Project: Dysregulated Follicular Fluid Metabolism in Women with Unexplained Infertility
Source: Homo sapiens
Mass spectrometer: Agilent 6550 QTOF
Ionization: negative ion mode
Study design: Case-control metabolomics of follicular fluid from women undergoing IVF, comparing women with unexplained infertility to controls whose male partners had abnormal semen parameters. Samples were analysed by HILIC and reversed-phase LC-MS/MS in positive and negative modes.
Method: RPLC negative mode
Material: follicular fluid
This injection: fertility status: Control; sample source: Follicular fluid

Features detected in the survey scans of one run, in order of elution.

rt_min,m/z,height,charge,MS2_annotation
1.03,144.8671,1.1e5,-,
1.03,146.8642,1.0e5,-,
1.03,128.8897,8.6e4,-,
1.03,148.8612,3.6e4,-,
1.03,140.9150,7.5e3,-,
1.09,152.8809,3.3e4,-,
1.09,150.8838,3.3e4,-,
1.14,217.0262,5.4e3,-,
1.22,203.0153,6.8e3,-,
1.30,295.0470,3.7e5,1,
1.30,167.0182,5.2e4,1,
1.30,353.0037,2.3e4,-,
1.30,145.0593,2.2e4,-,
1.30,355.0007,1.5e4,-,
1.30,412.9597,1.5e4,-,
1.30,470.9174,1.5e4,-,
1.30,410.9619,1.3e4,-,
1.30,154.0589,1.1e4,-,
1.30,468.9203,1.1e4,-,
1.30,191.0166,8.0e3,-,
1.30,472.9144,7.3e3,-,
1.30,697.0549,5.8e3,-,
1.30,128.0329,5.7e3,-,
1.30,528.8756,5.0e3,-,
1.30,131.0776,4.4e3,-,
1.30,216.0947,3.3e3,-,
1.30,530.8729,3.3e3,-,
1.30,586.8365,3.0e3,-,
1.30,526.8764,2.8e3,-,
1.39,357.0355,4.3e4,-,
1.39,187.0046,2.1e4,-,
1.39,436.9746,1.0e4,-,
1.39,396.1174,7.7e3,-,
1.39,134.8921,5.3e3,-,
1.39,438.9720,4.9e3,-,
1.39,496.9306,4.4e3,-,
1.39,554.8891,3.5e3,-,
1.39,130.0841,3.4e3,-,
1.39,552.8919,3.4e3,-,
1.39,612.8466,2.8e3,-,
1.39,520.9497,2.7e3,-,
1.45,154.9132,9.1e3,-,
1.45,234.8558,8.5e3,-,
1.45,260.8688,8.1e3,-,
1.45,236.8523,6.8e3,-,
1.45,216.9057,6.7e3,-,
1.45,176.8975,5.5e3,-,
1.45,156.9093,3.7e3,-,
1.45,312.8782,2.7e3,-,
1.51,245.0895,7.8e4,1,
1.51,203.0787,6.1e3,1,
1.55,303.0469,1.5e4,1,
1.55,365.0354,5.6e3,-,
1.55,164.0685,3.7e3,-,
1.55,361.0040,3.2e3,1,
1.56,170.8799,4.4e3,-,
1.56,116.0483,2.6e3,-,
1.58,116.0340,3.1e3,-,
1.60,178.0475,5.6e3,-,
1.71,146.0792,6.4e3,1,
1.71,312.8755,2.6e3,-,
1.75,156.8928,2.8e3,-,
1.76,134.8641,2.7e3,-,
1.86,154.8959,4.4e3,-,
1.90,132.8657,2.6e3,-,
1.95,312.8772,3.2e3,1,
2.08,242.0762,1.1e5,1,
2.08,292.0674,2.4e4,1,
2.08,354.0559,4.0e3,-,
2.10,243.0771,6.4e3,-,
2.21,219.8418,7.0e3,-,
2.26,257.8152,4.9e3,1,
2.43,197.8052,1.0e5,-,
2.46,199.8019,4.7e4,-,
2.56,201.7987,1.1e4,-,
2.71,195.8081,8.1e4,-,
3.14,193.8121,4.8e3,-,
3.29,134.8916,3.1e3,-,
3.34,142.0630,4.8e3,1,
4.58,353.0425,3.5e3,1,
4.73,397.1720,4.2e3,1,
4.92,255.8180,4.8e3,-,
4.98,221.8398,5.1e3,1,
5.10,383.1482,1.7e4,1,
5.22,385.1593,3.9e3,-,
5.29,153.8657,4.3e3,-,
5.41,155.8627,3.0e3,-,
5.43,421.1367,2.9e3,1,
5.55,374.2168,1.6e4,1,
5.67,381.1333,4.6e3,1,
5.80,293.1711,5.0e3,-,
5.87,347.2168,3.1e3,-,
5.92,426.1147,3.0e3,-,
5.96,420.2451,4.9e3,1,
5.99,410.2170,9.7e4,1,
5.99,374.2397,2.1e4,1,
5.99,742.4036,1.2e4,1,
6.04,367.1549,3.9e5,1,
6.04,413.2009,8.5e3,1,
6.04,134.8911,6.9e3,-,
6.06,425.1117,1.2e4,-,
6.15,744.4158,7.3e3,-,
6.19,487.2994,1.2e4,1,
6.24,745.4192,2.9e3,-,
6.25,345.2021,5.3e3,1,
6.37,497.2633,2.6e3,-,
6.40,427.1240,1.2e4,-,
6.40,372.1711,3.0e3,-,
6.45,369.1700,2.8e5,1,
6.45,166.8314,3.2e3,-,
6.49,465.2440,1.9e4,1,
6.57,371.1699,1.5e4,-,
6.57,429.1245,4.0e3,-,
6.58,600.3832,4.3e3,1,
6.62,174.8358,6.7e3,-,
6.62,448.3011,3.1e3,-,
6.65,154.8941,4.2e3,-,
6.69,160.8394,5.3e4,1,
6.69,421.1496,5.2e3,-,
6.74,172.8378,6.8e3,1,
6.74,158.8438,3.3e3,-,
6.76,164.8336,1.7e4,-,
6.81,162.8365,5.1e4,1,
6.81,415.2091,3.4e3,-,
6.82,385.1974,2.9e3,1,
6.84,132.8823,2.6e3,-,
6.92,427.2101,6.5e3,-,
6.92,464.2958,5.4e3,1,
6.96,128.8895,5.3e3,-,
6.98,446.2852,2.7e3,-,
6.99,447.1280,3.4e3,-,
7.01,511.2850,6.4e3,-,
7.01,130.8866,5.4e3,-,
7.03,481.2650,3.5e3,-,
7.11,150.8838,3.0e3,-,
7.15,487.2943,5.0e3,-,
7.16,144.8669,1.1e4,-,
7.20,643.2380,1.1e5,1,
7.20,486.2976,4.2e3,-,
7.24,146.8639,1.0e4,-,
7.24,148.8609,4.1e3,-,
7.33,445.2487,3.1e3,-,
7.33,438.9939,2.6e3,-,
7.33,407.2739,2.6e3,1,
7.34,495.2874,3.9e3,-,
7.40,443.2521,8.3e3,-,
7.44,496.2941,2.8e3,-,
7.50,483.2825,3.7e4,1,
7.52,485.2890,1.6e4,-,
7.54,397.1999,2.4e4,1,
7.54,624.3321,5.2e3,1,
7.54,546.2901,4.3e3,-,
7.55,448.3023,7.4e4,1,
7.55,486.2845,5.3e3,-,
7.55,506.2592,5.2e3,1,
7.55,380.9855,2.6e3,-,
7.55,398.9885,2.6e3,-,
7.62,395.1848,1.9e4,1,
7.71,399.2146,1.7e4,1,
7.72,498.2840,6.1e3,-,
7.72,472.9960,2.5e3,-,
7.74,481.2675,8.2e3,1,
7.81,170.8314,2.9e3,-,
7.88,443.2730,6.6e3,1,
7.88,555.0014,2.6e3,-,
7.95,449.2498,1.0e4,1,
8.00,284.2186,4.0e3,-,
8.00,391.2784,3.7e3,1,
8.07,427.2522,8.1e3,1,
8.07,293.2079,3.6e3,-,
8.11,293.2038,3.0e3,-,
8.11,450.9916,2.7e3,-,
8.11,512.2904,2.6e3,-,
8.14,554.9988,2.9e3,-,
8.14,434.9862,2.6e3,-,
8.14,581.0039,2.6e3,-,
8.17,452.2731,2.8e4,1,LPE 16:0; C21H44NO7P [M-H]-
8.17,430.9882,2.7e3,-,
8.17,494.9953,2.6e3,-,
8.23,502.2655,3.7e4,1,
8.23,311.2069,7.6e3,-,
8.23,456.9919,2.7e3,-,
8.23,601.0065,2.5e3,-,
8.27,468.9926,2.8e3,-,
8.27,569.0064,2.6e3,-,
8.29,537.0029,3.0e3,-,
8.29,502.9939,2.6e3,-,
8.34,265.1440,4.3e4,1,
8.39,478.2885,3.9e4,1,
8.39,325.2126,4.6e3,1,
8.39,586.2377,3.5e3,1,
8.39,546.2897,3.3e3,1,
8.39,587.0050,3.1e3,-,
8.47,528.2820,6.9e4,1,
8.47,431.3110,2.2e4,1,
8.47,297.1487,9.6e3,1,
8.47,467.2868,8.8e3,1,
8.47,309.1694,5.6e3,1,
8.47,552.2798,4.2e3,-,
8.47,538.3071,4.1e3,1,
8.47,534.2316,3.6e3,1,
8.53,476.2732,4.4e4,1,LPE 18:2; C23H44NO7P [M-H]-
8.53,516.2807,1.8e4,1,
8.53,500.2724,1.5e4,1,
8.53,466.2868,1.3e4,-,
8.53,397.2688,4.3e3,1,
8.58,612.2542,1.5e4,1,
8.58,995.6021,3.8e3,1,
8.58,439.2433,2.8e3,1,
8.68,554.2984,5.4e5,1,
8.68,504.3059,3.2e5,1,C25H47NO7P-
8.68,578.2974,9.3e4,1,
8.68,279.2291,1.4e4,1,
8.68,971.6027,4.5e3,1,
8.68,524.2729,3.8e3,1,
8.68,453.3176,2.6e3,-,
8.75,564.3259,5.1e4,1,
8.75,271.2242,3.5e4,1,
8.75,588.3253,9.7e3,1,
8.75,465.2759,5.2e3,-,
8.75,321.2384,4.4e3,1,
8.75,353.1952,2.6e3,-,
8.83,297.2395,1.0e4,1,
8.83,947.6042,3.6e3,1,
8.89,602.2961,8.3e3,1,
8.89,552.3027,4.6e3,1,
8.96,530.2984,2.0e6,1,
8.96,480.3061,1.3e6,1,
8.96,540.3273,2.7e5,1,
8.96,255.2295,4.6e4,1,
8.96,483.3076,6.2e3,-,
8.96,973.6168,3.3e3,1,
9.02,619.2840,3.2e4,1,LPI 20:4; C29H49O12P [M-H]-
9.02,588.2560,2.3e4,1,
9.02,595.2835,1.2e4,1,LPI 18:2; C27H49O12P [M-H]-
9.02,365.2650,6.8e3,1,
9.02,436.2783,5.8e3,-,
9.02,598.2858,3.2e3,1,
9.02,359.2295,2.7e3,-,
9.08,311.1648,1.3e4,1,
9.08,323.2551,1.1e4,1,
9.08,347.2546,1.1e4,1,
9.08,590.3383,4.1e3,1,
9.16,566.3408,3.0e4,1,
9.16,479.3320,3.2e3,-,
9.16,592.2512,2.9e3,-,
9.23,556.3123,3.3e5,1,
9.23,506.3213,1.6e5,1,
9.23,464.3114,1.3e4,-,
9.23,514.3017,1.2e4,1,
9.23,582.3110,1.1e4,-,
9.33,544.3140,2.5e4,1,
9.33,516.3131,1.6e4,1,
9.33,466.3248,1.4e4,1,
9.33,494.3204,1.3e4,1,
9.33,299.2551,1.0e4,1,
9.33,281.2446,9.3e3,1,
9.33,391.2797,8.4e3,1,
9.33,614.2674,7.3e3,1,
9.33,621.2957,6.5e3,1,
9.33,975.6341,3.4e3,-,
9.39,325.1801,1.6e4,1,
9.39,542.3308,1.3e4,1,
9.39,492.3409,7.4e3,1,
9.39,293.1747,6.8e3,-,
9.39,433.2318,5.8e3,1,
9.39,597.2977,5.7e3,-,
9.39,325.2701,4.8e3,-,
9.49,457.3456,3.2e3,-,
9.62,483.3600,6.7e3,1,
9.62,461.3210,4.6e3,-,
9.62,393.2922,3.0e3,-,
9.62,670.2235,2.9e3,-,
9.69,558.3290,1.1e6,1,
9.69,508.3376,4.9e5,1,
9.69,568.3576,1.0e5,1,C26H54NO7P [M+HCOO]-
9.69,616.2854,2.7e4,1,
9.69,283.2601,2.0e4,1,
9.69,437.3215,6.8e3,1,
9.69,451.3361,4.4e3,-,
9.69,668.2257,2.6e3,-,
9.76,463.3374,2.0e4,-,
9.76,439.3375,1.2e4,1,
9.76,584.3400,9.3e3,1,
9.76,419.3112,7.1e3,1,
9.76,485.3736,6.0e3,-,
9.76,423.2457,5.1e3,-,
9.76,676.2396,2.8e3,-,
9.76,479.2829,2.7e3,-,
9.76,626.3142,2.6e3,-,
9.82,465.3519,2.2e4,1,
9.82,489.3525,1.9e4,1,
9.82,534.3516,4.6e3,-,
9.82,599.3133,3.9e3,-,
9.82,453.3522,3.6e3,-,
9.82,551.3867,2.6e3,-,
9.92,339.1954,1.6e4,1,
9.92,535.3926,1.3e4,1,
9.92,421.3272,9.6e3,1,
9.92,533.3769,7.2e3,-,
9.92,572.3447,5.5e3,-,
9.92,553.4005,4.5e3,1,
9.92,443.3096,3.6e3,-,
9.92,391.2203,3.4e3,-,
9.92,505.3477,2.5e3,-,
9.98,537.4110,9.1e4,1,
9.98,445.3274,6.2e4,1,
9.98,467.3686,5.2e4,1,
9.98,511.3919,1.2e4,1,
9.98,423.3419,7.1e3,-,
9.98,479.3617,4.3e3,-,
9.98,483.3102,3.3e3,-,
9.98,555.4179,2.6e3,-,
10.07,539.4266,1.5e5,1,
10.07,671.2624,1.2e5,1,
10.07,447.3432,4.5e4,1,
10.07,517.3843,4.3e4,1,
10.07,491.3682,2.6e4,1,
10.07,425.3579,1.7e4,1,
10.07,441.3875,1.6e4,1,
10.07,435.3412,7.9e3,-,
10.07,653.2941,7.3e3,-,
10.07,515.3663,5.8e3,1,
10.07,397.3617,3.9e3,-,
10.07,471.3361,3.1e3,-,
10.07,583.2505,2.5e3,-,
10.07,481.3847,2.5e3,-,
10.13,493.3838,4.3e4,1,
10.13,519.3993,4.0e4,1,
10.13,473.3573,3.2e4,1,
10.13,449.3571,3.2e4,1,
10.13,563.4189,6.2e3,-,
10.13,542.8404,3.3e3,-,
10.13,531.3644,2.8e3,-,
10.13,555.3733,2.8e3,-,
10.20,591.4560,5.7e4,1,
10.20,567.4561,3.7e4,1,
10.20,495.3983,3.2e4,1,
10.20,545.4138,2.4e4,1,
10.20,565.4400,1.8e4,1,
10.20,475.3714,1.6e4,-,
10.20,589.4384,1.0e4,1,
10.20,451.3723,8.4e3,-,
10.20,609.4637,7.0e3,1,
10.20,543.3971,3.8e3,-,
10.20,544.8384,2.9e3,-,
10.20,499.3714,2.8e3,-,
10.28,593.4732,1.7e5,1,
10.28,521.4153,6.6e4,1,
10.28,473.2785,2.3e4,1,
10.28,615.4518,8.2e3,1,
10.28,605.4726,3.0e3,-,
10.35,595.4886,2.1e5,1,
10.35,501.3884,1.7e4,1,
10.35,503.4030,1.5e4,1,
10.35,547.4292,1.5e4,1,
10.35,605.4006,1.1e4,1,
10.35,617.4658,8.8e3,1,
10.35,201.7989,4.1e3,-,
10.44,573.4467,5.8e4,1,
10.44,197.8050,3.5e4,-,
10.44,195.8080,3.2e4,-,
10.44,199.8019,1.8e4,-,
10.44,571.4295,6.2e3,-,
10.53,575.4623,9.4e4,1,
10.53,549.4458,4.1e4,1,
10.53,569.4695,2.1e4,1,
10.53,529.4196,2.0e4,1,
10.53,523.4280,1.4e4,1,
10.53,525.4432,5.8e3,-,
10.53,505.4175,5.7e3,-,
10.60,577.4768,6.1e4,1,
10.60,551.4616,5.3e4,1,
10.60,160.8395,2.7e4,-,
10.60,162.8365,2.5e4,-,
10.60,531.4345,1.7e4,1,
10.60,896.5784,1.5e4,1,
10.60,734.5262,1.0e4,-,
10.60,707.4817,7.2e3,-,
10.60,555.4377,6.1e3,-,
10.68,735.5163,1.8e5,1,
10.68,557.4526,1.7e5,1,
10.68,709.4990,6.2e4,1,
10.68,685.5225,3.1e4,1,
10.68,659.5050,1.3e4,-,
10.68,533.4484,6.3e3,1,
10.68,609.4991,5.8e3,-,
10.68,671.4885,3.4e3,-,
10.77,737.5308,5.2e5,1,
10.77,687.5387,8.8e4,1,
10.77,559.4663,8.4e4,1,
10.77,723.5137,2.8e4,1,
10.77,561.4805,2.3e4,1,
10.77,611.5172,1.5e4,1,
10.77,465.2989,1.0e4,1,
10.77,673.5131,6.9e3,1,
10.77,761.5275,4.3e3,-,
10.77,753.5232,3.5e3,-,
10.77,649.4915,3.5e3,-,
10.77,808.5165,3.0e3,-,
